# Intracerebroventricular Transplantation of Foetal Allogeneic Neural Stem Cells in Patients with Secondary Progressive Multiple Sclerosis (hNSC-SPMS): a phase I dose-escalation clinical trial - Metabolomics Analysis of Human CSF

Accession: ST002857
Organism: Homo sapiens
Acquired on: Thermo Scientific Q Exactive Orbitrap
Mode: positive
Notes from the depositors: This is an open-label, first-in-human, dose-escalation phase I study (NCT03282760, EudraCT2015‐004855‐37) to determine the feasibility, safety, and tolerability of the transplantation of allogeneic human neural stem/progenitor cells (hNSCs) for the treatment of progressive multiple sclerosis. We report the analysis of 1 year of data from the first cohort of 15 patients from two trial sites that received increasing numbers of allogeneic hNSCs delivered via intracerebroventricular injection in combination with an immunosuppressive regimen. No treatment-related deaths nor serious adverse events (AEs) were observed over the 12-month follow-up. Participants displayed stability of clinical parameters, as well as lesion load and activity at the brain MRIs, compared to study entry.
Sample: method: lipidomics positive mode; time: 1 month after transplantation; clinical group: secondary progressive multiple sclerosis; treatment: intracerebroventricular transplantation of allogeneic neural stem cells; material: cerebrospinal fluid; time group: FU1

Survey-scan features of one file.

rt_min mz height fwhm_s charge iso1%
0.64 487.279 2.9e4 5 - -
0.64 358.066 2.6e4 5 - -
0.64 169.035 2.2e4 10 - -
0.66 326.064 6.4e4 8 - -
0.66 287.034 5.2e4 6 - -
0.66 369.262 3.2e4 17 - -
0.68 345.046 1.2e5 8 - -
0.68 279.030 1.1e5 8 - -
0.68 339.042 8.2e4 5 - -
0.68 286.037 6.8e4 6 - -
0.68 345.059 5.7e4 8 - -
0.68 301.011 5.3e4 6 - -
0.68 367.041 5.3e4 6 - -
0.68 367.028 4.6e4 5 - -
0.68 385.119 4.2e4 9 - -
0.68 361.024 3.8e4 9 - -
0.68 280.954 2.3e4 8 - -
0.70 288.992 1.4e5 35 - -
0.70 360.958 4.4e4 40 - -
0.70 188.176 2.1e4 6 - -
0.72 362.957 4.0e4 37 - -
0.72 553.021 2.8e4 26 - -
0.72 568.999 2.5e4 30 - -
0.74 229.019 1.9e5 8 - -
0.74 250.055 1.6e5 8 - -
0.74 265.089 1.6e5 8 - -
0.74 137.719 1.5e5 6 - -
0.74 251.037 1.4e5 8 - -
0.74 286.099 1.3e5 8 - -
0.74 375.030 1.2e5 5 - -
0.74 287.097 1.0e5 9 - -
0.74 230.998 9.4e4 8 - -
0.74 419.078 8.1e4 5 - -
0.74 419.064 7.5e4 8 - -
0.74 270.068 6.3e4 10 - -
0.74 289.076 5.7e4 9 - -
0.74 284.029 5.4e4 6 - -
0.74 291.038 3.1e4 5 - -
0.74 230.175 2.0e4 26 - -
0.76 284.121 2.7e5 8 - -
